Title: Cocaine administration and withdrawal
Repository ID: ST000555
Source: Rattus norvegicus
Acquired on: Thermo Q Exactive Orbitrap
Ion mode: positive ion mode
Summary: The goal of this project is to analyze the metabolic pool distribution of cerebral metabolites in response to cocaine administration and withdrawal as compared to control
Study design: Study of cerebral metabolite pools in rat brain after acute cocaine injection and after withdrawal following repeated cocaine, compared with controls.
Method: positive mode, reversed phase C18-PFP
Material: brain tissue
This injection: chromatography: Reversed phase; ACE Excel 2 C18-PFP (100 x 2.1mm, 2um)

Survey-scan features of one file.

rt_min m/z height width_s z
2.20 322.0 2.8e4 4 -
2.20 808.6 2.8e4 1 -
2.21 266.0 3.7e4 3 -
2.22 261.1 6.0e4 2 -
2.22 239.2 5.5e4 2 -
2.22 350.8 3.6e4 2 -
2.22 164.1 7.7e4 2 -
2.22 147.1 5.8e4 3 -
2.22 456.5 4.1e4 2 -
2.23 457.4 4.4e4 2 -
2.24 174.1 3.1e4 19 -
2.24 645.8 3.7e4 3 1
2.25 696.6 1.2e5 2 1
2.25 295.1 4.8e4 2 -
2.26 442.0 3.3e4 3 -
2.27 301.3 7.9e4 3 1
2.28 229.2 4.2e4 3 -
2.29 764.5 4.3e4 3 -
2.29 482.0 3.9e4 2 -
2.30 253.3 3.6e4 6 -
2.30 292.3 3.0e4 3 -
2.31 389.5 3.4e4 3 -
2.31 252.2 2.9e4 2 -
2.31 222.1 4.4e4 3 -
2.31 300.2 4.4e4 3 -
2.32 508.1 1.1e5 3 -
2.32 460.1 5.3e4 2 1
2.33 306.2 8.9e4 2 1
2.33 356.1 4.1e4 2 -
2.33 225.2 4.0e4 4 -
2.33 221.2 2.7e4 10 -
2.34 194.1 8.5e4 3 -
2.34 148.2 3.2e4 13 -
2.34 295.1 5.1e4 3 -
2.34 925.3 4.4e4 2 1
2.34 578.0 2.8e4 2 -
2.35 172.1 4.4e4 5 -
2.35 137.2 3.9e4 3 -
2.35 176.1 3.8e4 3 -
2.35 159.1 3.4e4 11 -
